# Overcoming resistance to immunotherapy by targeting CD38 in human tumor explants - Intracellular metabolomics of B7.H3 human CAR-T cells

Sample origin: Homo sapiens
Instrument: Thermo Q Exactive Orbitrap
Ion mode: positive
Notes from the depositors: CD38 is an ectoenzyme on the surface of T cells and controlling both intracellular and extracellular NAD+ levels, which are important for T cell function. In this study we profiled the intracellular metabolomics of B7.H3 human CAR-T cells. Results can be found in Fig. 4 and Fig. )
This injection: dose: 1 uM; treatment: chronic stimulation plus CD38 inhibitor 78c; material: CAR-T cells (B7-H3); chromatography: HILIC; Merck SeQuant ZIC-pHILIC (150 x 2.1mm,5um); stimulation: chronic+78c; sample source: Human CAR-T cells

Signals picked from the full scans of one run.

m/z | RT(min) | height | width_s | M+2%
171.065 | 2.40 | 3.0e5 | 12 | -
280.093 | 2.40 | 2.3e5 | 35 | -
155.045 | 2.40 | 2.2e5 | 16 | -
137.082 | 2.42 | 1.4e6 | 8 | -
203.103 | 2.42 | 1.2e6 | 21 | -
138.079 | 2.42 | 7.9e5 | 13 | -
270.316 | 2.42 | 7.4e5 | 33 | -
199.072 | 2.42 | 6.4e5 | 19 | -
201.076 | 2.42 | 3.9e5 | 14 | -
173.129 | 2.42 | 2.9e5 | 24 | -
193.098 | 2.42 | 2.8e5 | 19 | -
214.108 | 2.42 | 2.7e5 | 22 | -
211.145 | 2.42 | 2.3e5 | 37 | -
136.064 | 2.44 | 5.0e5 | 15 | -
154.050 | 2.44 | 3.8e5 | 21 | -
160.076 | 2.46 | 1.4e6 | 13 | -
167.089 | 2.46 | 3.2e5 | 13 | -
101.071 | 2.48 | 1.9e6 | 5 | -
117.066 | 2.48 | 7.2e5 | 5 | -
167.093 | 2.48 | 4.9e5 | 7 | -
145.097 | 2.48 | 4.8e5 | 7 | -
264.108 | 2.50 | 2.0e6 | 21 | -
127.087 | 2.50 | 1.5e6 | 15 | -
238.119 | 2.50 | 7.6e5 | 22 | -
227.176 | 2.50 | 5.6e5 | 20 | -
267.098 | 2.50 | 5.4e5 | 22 | -
124.076 | 2.50 | 3.5e5 | 13 | -
332.332 | 2.50 | 2.2e5 | 38 | -
203.082 | 2.50 | 2.2e5 | 24 | -
198.053 | 2.52 | 2.0e6 | 10 | -
222.053 | 2.52 | 1.9e6 | 12 | -
165.066 | 2.52 | 5.7e5 | 52 | -
236.103 | 2.52 | 5.2e5 | 28 | -
172.097 | 2.52 | 4.9e5 | 20 | -
220.082 | 2.52 | 4.7e5 | 14 | -
173.137 | 2.52 | 4.1e5 | 35 | -
174.113 | 2.52 | 4.0e5 | 38 | -
255.062 | 2.52 | 3.8e5 | 26 | -
85.040 | 2.52 | 3.8e5 | 16 | -
285.108 | 2.52 | 3.5e5 | 28 | -
168.079 | 2.52 | 2.8e5 | 5 | -
276.196 | 2.52 | 2.1e5 | 107 | -
237.087 | 2.53 | 2.3e5 | 44 | -
103.087 | 2.55 | 1.6e6 | 7 | -
119.082 | 2.55 | 8.3e5 | 6 | -
168.089 | 2.55 | 2.3e5 | 8 | -
203.055 | 2.57 | 2.4e5 | 9 | -
156.139 | 2.59 | 1.2e6 | 35 | -
153.066 | 2.59 | 8.7e5 | 28 | -
222.040 | 2.59 | 5.5e5 | 16 | -
304.300 | 2.59 | 5.0e5 | 42 | -
138.092 | 2.59 | 3.6e5 | 15 | -
257.064 | 2.59 | 3.3e5 | 15 | -
175.087 | 2.59 | 2.4e5 | 10 | -
268.130 | 2.61 | 7.8e5 | 57 | -
182.082 | 2.61 | 5.8e5 | 16 | -
218.103 | 2.61 | 5.4e5 | 16 | -
271.043 | 2.61 | 4.9e5 | 15 | -
299.088 | 2.61 | 2.5e5 | 42 | -
112.076 | 2.61 | 2.4e5 | 37 | -
259.202 | 2.63 | 2.1e6 | 34 | -
127.050 | 2.63 | 1.5e6 | 12 | -
113.035 | 2.63 | 4.6e5 | 12 | -
183.113 | 2.63 | 4.2e5 | 36 | -
198.077 | 2.63 | 4.2e5 | 30 | -
116.017 | 2.63 | 2.8e5 | 14 | -
110.060 | 2.63 | 2.4e5 | 19 | -
173.079 | 2.65 | 1.6e6 | 14 | -
432.115 | 2.65 | 3.4e5 | 22 | -
230.066 | 2.65 | 3.2e5 | 13 | -
89.060 | 2.67 | 1.1e6 | 15 | -
130.087 | 2.67 | 8.0e5 | 18 | -
158.082 | 2.67 | 3.2e5 | 107 | -
228.048 | 2.69 | 1.8e6 | 19 | -
110.024 | 2.69 | 1.4e6 | 18 | -
229.071 | 2.69 | 9.3e5 | 14 | -
182.045 | 2.71 | 4.9e5 | 30 | -
242.285 | 2.73 | 9.2e5 | 35 | -
228.087 | 2.73 | 5.1e5 | 27 | -
260.077 | 2.73 | 2.2e5 | 49 | -
146.045 | 2.75 | 7.2e5 | 11 | -
228.098 | 2.75 | 4.9e5 | 18 | -
283.093 | 2.75 | 4.0e5 | 25 | -
184.085 | 2.75 | 4.0e5 | 14 | -
256.082 | 2.77 | 6.8e5 | 18 | -
194.081 | 2.77 | 6.6e5 | 28 | -
187.061 | 2.77 | 4.6e5 | 16 | -
294.109 | 2.77 | 3.7e5 | 35 | -
103.087 | 2.79 | 1.8e6 | 5 | -
260.205 | 2.79 | 3.4e5 | 33 | -
297.108 | 2.81 | 1.3e6 | 33 | -
298.097 | 2.81 | 3.5e5 | 18 | -
206.066 | 2.83 | 1.8e6 | 14 | -
157.170 | 2.83 | 7.4e5 | 43 | -
189.091 | 2.83 | 5.9e5 | 14 | -
275.049 | 2.83 | 4.1e5 | 16 | -
250.092 | 2.83 | 3.4e5 | 19 | -
208.155 | 2.83 | 3.0e5 | 18 | -
292.029 | 2.83 | 2.6e5 | 9 | -
100.076 | 2.85 | 7.0e5 | 51 | -
